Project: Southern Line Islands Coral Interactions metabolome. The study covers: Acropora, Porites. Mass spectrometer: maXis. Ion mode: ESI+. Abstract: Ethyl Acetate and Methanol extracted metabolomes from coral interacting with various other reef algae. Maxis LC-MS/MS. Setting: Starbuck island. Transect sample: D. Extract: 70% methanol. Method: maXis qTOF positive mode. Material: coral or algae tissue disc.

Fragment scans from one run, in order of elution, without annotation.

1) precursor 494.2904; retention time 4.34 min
(166.088 949) / (195.141 800) / (293.349 850) / (300.882 850) / (343.885 767) / (344.151 767) / (364.161 850) / (391.478 783) / (396.896 783) / (442.883 1000) / (450.252 866) / (464.871 933) / (476.219 850) / (492.300 800)

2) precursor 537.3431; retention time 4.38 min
(130.048 797) / (181.079 852) / (184.073 815) / (186.106 704) / (292.981 723) / (338.917 723) / (368.833 723) / (378.180 741) / (409.831 871) / (418.031 1000) / (425.129 797) / (435.085 778) / (455.555 723) / (522.274 871)

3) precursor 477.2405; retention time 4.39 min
(130.050 1000) / (131.051 280) / (141.074 317) / (159.062 317) / (267.037 348) / (301.162 317) / (340.238 348) / (347.241 286) / (371.794 335) / (405.054 317) / (416.872 323) / (418.964 298) / (458.956 342) / (475.280 516)

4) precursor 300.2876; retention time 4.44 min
(125.016 350) / (132.078 358) / (140.141 1000) / (151.048 447) / (154.096 471) / (159.060 439) / (171.082 390) / (194.919 390) / (195.111 350) / (245.197 374) / (263.734 423) / (264.234 406) / (269.126 398) / (298.182 618)

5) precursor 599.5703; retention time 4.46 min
(140.149 673) / (171.063 1000) / (175.111 847) / (381.855 693) / (427.875 770) / (431.142 808) / (437.172 923) / (460.403 866) / (485.747 750) / (486.396 943) / (488.141 885) / (498.769 866) / (532.728 731) / (596.328 673)

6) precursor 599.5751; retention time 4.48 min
(140.141 759) / (234.984 630) / (289.201 685) / (334.997 1000) / (347.178 796) / (362.182 666) / (375.264 889) / (384.231 685) / (442.812 833) / (482.825 944) / (533.808 722) / (543.198 778) / (596.342 704) / (597.336 778)

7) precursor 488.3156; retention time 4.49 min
(130.046 1000) / (133.086 551) / (195.091 718) / (254.122 551) / (282.221 603) / (300.910 641) / (306.167 615) / (319.277 603) / (352.875 846) / (360.347 705) / (362.273 718) / (376.221 603) / (408.265 628) / (470.278 705)

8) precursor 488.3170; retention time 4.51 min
(177.055 608) / (184.070 662) / (219.109 743) / (317.158 689) / (322.229 622) / (338.254 635) / (362.212 676) / (389.186 594) / (414.288 662) / (420.350 594) / (432.342 608) / (460.202 703) / (470.308 594) / (486.272 1000)

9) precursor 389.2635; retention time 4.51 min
(149.023 1000) / (166.120 768) / (192.923 681) / (208.060 696) / (208.134 681) / (209.149 637) / (230.040 666) / (233.141 652) / (254.159 652) / (270.879 652) / (275.160 725) / (297.087 666) / (323.277 739) / (328.230 725)

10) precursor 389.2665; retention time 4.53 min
(95.060 298) / (101.049 298) / (140.146 397) / (149.023 1000) / (178.121 328) / (190.798 298) / (274.906 443) / (288.931 313) / (296.843 336) / (331.013 344) / (331.216 305) / (358.182 328) / (366.875 473) / (372.205 466)

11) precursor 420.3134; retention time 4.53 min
(87.100 169) / (236.099 178) / (236.149 1000) / (237.158 238) / (238.151 261) / (275.184 158) / (302.144 132) / (309.324 166) / (330.390 166) / (368.211 129) / (369.208 126) / (402.288 413) / (418.238 146) / (418.274 212)

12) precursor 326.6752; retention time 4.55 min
(127.037 321) / (130.068 226) / (159.115 186) / (185.099 321) / (187.169 208) / (203.109 193) / (217.113 226) / (226.117 423) / (226.980 201) / (229.105 204) / (242.177 193) / (266.189 303) / (290.913 212) / (294.187 1000)

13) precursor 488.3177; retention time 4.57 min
(104.109 602) / (105.070 759) / (168.987 602) / (262.909 663) / (270.067 627) / (326.822 699) / (328.227 1000) / (360.251 976) / (375.322 578) / (404.987 602) / (413.264 614) / (454.261 651) / (486.287 578) / (486.787 687)

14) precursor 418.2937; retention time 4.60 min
(99.078 281) / (144.101 303) / (163.063 286) / (236.154 1000) / (244.961 281) / (254.065 497) / (275.108 286) / (290.900 276) / (320.132 324) / (339.845 335) / (340.921 324) / (349.180 286) / (386.231 454) / (386.740 276)

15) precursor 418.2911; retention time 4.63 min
(91.052 180) / (109.065 173) / (133.123 169) / (156.980 169) / (167.147 224) / (194.122 173) / (201.150 166) / (219.094 163) / (236.148 1000) / (282.191 176) / (311.898 197) / (323.359 214) / (337.212 166) / (400.275 302)

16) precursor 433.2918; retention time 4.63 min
(105.070 654) / (193.108 617) / (202.190 803) / (265.132 605) / (267.102 580) / (310.196 593) / (320.808 667) / (328.905 766) / (363.084 654) / (386.200 1000) / (389.877 654) / (402.229 729) / (415.849 716) / (431.336 593)

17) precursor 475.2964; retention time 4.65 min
(184.075 568) / (209.071 392) / (232.886 392) / (246.148 400) / (290.906 416) / (314.209 496) / (315.209 448) / (328.231 424) / (346.236 1000) / (358.668 456) / (371.801 408) / (403.665 432) / (432.453 392) / (458.250 616)

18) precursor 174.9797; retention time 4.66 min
(92.920 231) / (97.954 137) / (98.058 264) / (110.975 220) / (116.958 253) / (119.105 88) / (130.064 121) / (132.078 286) / (138.950 291) / (143.083 187) / (154.917 192) / (156.960 1000) / (157.065 49) / (158.971 203)

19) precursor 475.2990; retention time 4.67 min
(209.137 190) / (214.208 194) / (272.942 190) / (295.144 194) / (314.211 354) / (337.142 232) / (346.236 1000) / (347.237 494) / (348.243 205) / (385.237 186) / (419.497 228) / (426.219 243) / (443.254 213) / (457.281 205)

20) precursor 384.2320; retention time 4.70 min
(135.052 503) / (142.035 387) / (158.065 372) / (159.065 387) / (182.117 358) / (199.092 409) / (217.076 606) / (231.085 1000) / (279.047 358) / (284.130 372) / (341.130 350) / (352.182 621) / (357.892 380) / (366.202 540)

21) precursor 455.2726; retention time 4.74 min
(130.048 627) / (185.124 476) / (203.088 516) / (221.126 413) / (266.187 929) / (272.203 413) / (286.069 389) / (320.776 492) / (326.207 1000) / (327.232 452) / (344.225 468) / (395.252 389) / (395.474 428) / (414.275 397)

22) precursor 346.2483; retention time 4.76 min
(119.083 310) / (129.069 255) / (132.079 314) / (161.079 255) / (162.091 454) / (174.077 362) / (179.090 251) / (193.112 491) / (228.099 277) / (230.139 690) / (296.201 277) / (299.221 284) / (308.998 236) / (314.210 1000)

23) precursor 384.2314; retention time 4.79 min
(134.946 430) / (142.071 380) / (153.023 397) / (160.108 438) / (171.100 446) / (189.045 372) / (209.109 372) / (217.073 1000) / (231.086 628) / (232.095 496) / (250.184 421) / (253.149 397) / (256.095 661) / (289.909 372)

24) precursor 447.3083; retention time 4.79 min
(97.861 811) / (131.089 1000) / (159.077 962) / (187.148 830) / (279.027 811) / (304.154 944) / (320.231 868) / (331.205 887) / (332.223 887) / (339.122 925) / (355.167 887) / (385.226 906) / (391.144 849) / (442.963 830)

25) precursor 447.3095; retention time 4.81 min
(113.056 568) / (143.105 531) / (149.065 543) / (179.003 531) / (189.042 1000) / (218.079 543) / (227.061 679) / (289.113 666) / (318.203 765) / (337.186 666) / (348.871 642) / (376.201 555) / (386.356 679) / (417.218 543)

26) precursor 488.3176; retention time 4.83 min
(130.049 450) / (194.077 300) / (249.162 246) / (288.921 246) / (321.990 254) / (328.226 292) / (360.254 1000) / (361.254 271) / (413.264 304) / (458.260 371) / (471.293 267) / (472.274 279) / (474.283 250) / (486.792 258)

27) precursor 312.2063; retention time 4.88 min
(121.029 409) / (130.066 394) / (132.078 358) / (146.057 409) / (159.065 1000) / (173.052 380) / (181.098 649) / (184.093 372) / (185.913 409) / (186.104 372) / (194.111 350) / (226.118 503) / (248.101 380) / (270.921 358)

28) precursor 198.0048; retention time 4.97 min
(64.006 250) / (116.980 234) / (120.952 431) / (122.952 223) / (138.960 1000) / (139.946 266) / (140.956 250) / (156.971 356) / (157.964 255) / (158.984 239) / (171.068 229) / (174.978 245) / (175.971 229) / (178.994 223)

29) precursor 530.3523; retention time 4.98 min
(185.065 320) / (236.150 1000) / (250.118 360) / (283.137 387) / (283.168 347) / (301.110 307) / (339.192 560) / (402.243 313) / (415.223 313) / (434.276 380) / (494.298 380) / (512.323 914) / (513.321 600) / (514.327 467)

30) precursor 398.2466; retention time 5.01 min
(182.074 252) / (185.054 252) / (214.088 243) / (228.175 407) / (229.077 314) / (231.089 810) / (232.094 367) / (246.180 234) / (260.931 243) / (298.145 301) / (354.204 257) / (366.205 1000) / (368.214 288) / (370.233 239)

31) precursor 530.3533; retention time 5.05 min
(111.044 53) / (144.098 92) / (144.114 52) / (145.101 52) / (209.129 55) / (236.148 563) / (277.176 95) / (316.088 49) / (398.190 52) / (494.312 150) / (497.226 52) / (512.320 1000) / (513.328 354) / (514.323 95)

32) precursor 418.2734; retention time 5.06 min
(105.068 477) / (109.065 316) / (147.015 299) / (148.134 322) / (204.094 465) / (233.107 356) / (251.116 649) / (263.119 437) / (274.148 310) / (368.226 420) / (383.708 299) / (386.235 816) / (400.247 1000) / (401.248 402)

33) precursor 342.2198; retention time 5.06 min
(109.100 575) / (124.009 457) / (140.144 480) / (145.103 378) / (154.063 457) / (158.062 488) / (159.069 1000) / (162.053 512) / (168.083 512) / (183.101 394) / (189.071 472) / (228.106 425) / (264.175 575) / (314.148 402)

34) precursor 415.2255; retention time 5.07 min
(123.083 390) / (158.057 312) / (163.060 312) / (171.087 325) / (213.126 312) / (215.138 312) / (233.101 455) / (244.067 312) / (251.109 727) / (299.145 351) / (366.166 331) / (368.221 390) / (400.244 1000) / (401.249 409)

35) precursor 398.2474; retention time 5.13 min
(158.061 109) / (184.094 90) / (204.099 117) / (229.074 93) / (231.090 1000) / (232.096 209) / (234.112 106) / (263.074 135) / (297.127 122) / (298.147 119) / (338.212 122) / (366.205 252) / (367.208 120) / (368.212 218)

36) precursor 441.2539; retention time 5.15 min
(114.102 331) / (130.048 607) / (223.135 374) / (226.117 515) / (266.190 1000) / (267.197 344) / (294.187 497) / (312.195 699) / (318.123 386) / (323.169 331) / (337.154 380) / (378.194 515) / (410.281 411) / (424.200 380)

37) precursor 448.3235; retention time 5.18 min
(158.078 714) / (199.154 479) / (209.130 432) / (211.148 368) / (215.179 400) / (227.141 1000) / (227.182 475) / (237.162 421) / (295.239 332) / (319.238 604) / (337.250 711) / (412.288 682) / (413.294 368) / (416.244 393)

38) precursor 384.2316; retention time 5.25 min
(169.021 168) / (210.094 174) / (216.091 261) / (217.074 484) / (231.085 1000) / (232.094 236) / (254.094 171) / (282.161 174) / (284.120 251) / (347.182 183) / (352.190 581) / (354.212 168) / (366.206 450) / (367.200 348)

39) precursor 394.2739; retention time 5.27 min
(101.135 279) / (107.052 492) / (119.053 318) / (134.061 293) / (159.106 483) / (198.108 299) / (202.127 537) / (214.129 443) / (228.173 518) / (231.089 1000) / (298.138 343) / (298.894 318) / (328.230 492) / (338.216 299)

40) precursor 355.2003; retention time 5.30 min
(99.080 254) / (126.977 270) / (128.088 259) / (130.046 270) / (131.083 249) / (156.002 249) / (172.109 249) / (179.090 280) / (203.097 477) / (211.111 560) / (224.102 249) / (256.130 1000) / (265.011 311) / (294.185 259)

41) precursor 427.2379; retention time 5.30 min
(123.041 510) / (164.140 435) / (212.090 1000) / (228.173 483) / (260.128 510) / (287.998 381) / (300.133 388) / (312.194 401) / (321.387 367) / (327.733 422) / (328.147 503) / (328.198 361) / (360.170 374) / (410.196 585)

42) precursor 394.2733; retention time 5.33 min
(109.103 546) / (121.108 319) / (150.020 344) / (173.089 319) / (180.063 319) / (182.021 319) / (217.087 331) / (231.087 1000) / (234.962 368) / (258.177 331) / (268.199 356) / (302.210 521) / (331.233 313) / (366.210 540)

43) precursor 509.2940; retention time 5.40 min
(106.144 632) / (121.068 529) / (130.050 1000) / (175.046 609) / (179.999 644) / (213.085 609) / (337.176 563) / (352.173 563) / (361.126 540) / (423.224 575) / (438.851 621) / (453.204 736) / (476.118 816) / (477.231 575)

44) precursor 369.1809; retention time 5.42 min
(109.030 331) / (109.105 414) / (203.098 435) / (204.071 345) / (207.031 365) / (217.072 400) / (242.084 669) / (252.747 324) / (323.084 338) / (331.923 345) / (337.145 1000) / (338.150 338) / (339.150 421) / (342.238 331)

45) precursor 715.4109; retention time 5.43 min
(337.176 1000) / (339.197 362) / (351.139 292) / (353.161 417) / (369.169 281) / (369.204 930) / (370.165 432) / (381.175 312) / (386.171 271) / (387.210 317) / (398.230 342) / (401.193 643) / (402.195 387) / (403.207 397)

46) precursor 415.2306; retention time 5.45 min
(119.088 493) / (131.012 368) / (134.060 397) / (135.112 537) / (166.080 360) / (167.003 360) / (237.026 353) / (326.135 566) / (352.192 1000) / (352.225 735) / (353.190 522) / (382.198 618) / (396.220 544) / (412.990 478)

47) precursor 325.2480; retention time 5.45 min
(74.008 366) / (109.097 373) / (127.080 478) / (131.084 381) / (139.930 403) / (159.065 1000) / (171.083 373) / (183.115 381) / (189.086 410) / (224.102 418) / (226.122 880) / (228.103 425) / (296.196 657) / (307.140 388)

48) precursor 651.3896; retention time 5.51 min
(217.201 61) / (270.741 73) / (277.204 62) / (307.161 101) / (334.214 60) / (337.175 1000) / (338.180 251) / (339.190 323) / (340.194 137) / (341.202 82) / (464.306 65) / (476.300 62) / (635.346 103) / (649.349 99)

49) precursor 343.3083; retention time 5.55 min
(112.991 212) / (134.110 224) / (147.082 216) / (173.131 324) / (183.173 369) / (188.072 232) / (195.119 237) / (201.154 237) / (208.111 212) / (215.045 220) / (223.146 216) / (240.230 1000) / (241.236 270) / (244.124 228)

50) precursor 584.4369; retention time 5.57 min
(168.114 74) / (184.075 143) / (210.129 72) / (236.150 179) / (237.153 113) / (350.137 69) / (381.187 70) / (404.206 74) / (407.187 82) / (457.082 72) / (548.396 85) / (553.283 127) / (566.406 1000) / (567.410 219)

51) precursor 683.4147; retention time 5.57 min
(121.101 180) / (312.887 190) / (337.176 1000) / (338.181 405) / (339.192 374) / (351.157 250) / (353.158 212) / (367.187 835) / (368.194 320) / (369.200 854) / (370.170 266) / (371.197 418) / (399.482 171) / (473.209 171)

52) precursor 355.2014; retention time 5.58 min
(107.054 447) / (115.076 465) / (121.027 491) / (143.086 430) / (150.094 702) / (168.091 430) / (178.994 465) / (197.117 465) / (203.093 974) / (204.099 1000) / (219.092 438) / (286.133 456) / (308.058 482) / (341.148 474)

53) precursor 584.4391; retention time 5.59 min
(104.104 183) / (184.075 790) / (205.134 172) / (207.002 172) / (236.151 279) / (240.133 176) / (318.162 214) / (364.113 195) / (408.833 195) / (459.080 187) / (548.388 244) / (557.340 176) / (566.402 1000) / (567.402 282)

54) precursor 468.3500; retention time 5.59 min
(91.059 171) / (107.089 277) / (114.104 157) / (130.071 151) / (131.044 166) / (236.147 1000) / (344.115 149) / (354.137 160) / (390.208 203) / (416.241 249) / (450.317 340) / (451.326 211) / (452.295 151) / (466.255 312)

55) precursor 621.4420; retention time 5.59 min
(123.078 373) / (159.117 421) / (264.063 405) / (277.115 397) / (292.130 460) / (293.203 397) / (301.211 389) / (311.147 643) / (342.673 476) / (351.158 405) / (360.262 381) / (399.250 1000) / (400.187 381) / (401.031 484)

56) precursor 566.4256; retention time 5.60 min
(109.107 395) / (115.108 437) / (158.912 471) / (220.130 504) / (236.150 1000) / (255.186 445) / (302.924 479) / (359.155 756) / (369.167 395) / (394.849 403) / (400.187 395) / (507.334 538) / (532.348 445) / (563.872 462)

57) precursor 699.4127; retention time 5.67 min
(141.133 150) / (325.157 144) / (337.178 1000) / (338.181 317) / (353.168 286) / (355.188 467) / (367.184 281) / (369.199 328) / (370.205 253) / (383.182 350) / (384.189 319) / (384.217 197) / (385.197 903) / (387.211 494)

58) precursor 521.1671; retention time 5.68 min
(130.050 1000) / (210.091 354) / (261.121 366) / (264.170 237) / (288.107 306) / (306.032 233) / (309.271 259) / (321.094 280) / (339.134 280) / (372.096 440) / (374.090 310) / (392.117 284) / (407.187 362) / (434.065 246)

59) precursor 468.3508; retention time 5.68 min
(159.077 151) / (161.157 163) / (183.024 148) / (208.103 145) / (236.148 1000) / (355.190 209) / (357.210 227) / (358.197 253) / (416.243 145) / (434.326 157) / (448.272 180) / (449.279 230) / (450.325 235) / (451.332 177)

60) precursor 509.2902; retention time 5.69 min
(119.084 641) / (129.069 629) / (167.116 629) / (178.063 629) / (236.147 846) / (249.141 680) / (252.133 757) / (318.076 641) / (326.128 1000) / (331.948 680) / (339.133 769) / (352.165 641) / (367.131 872) / (507.241 692)
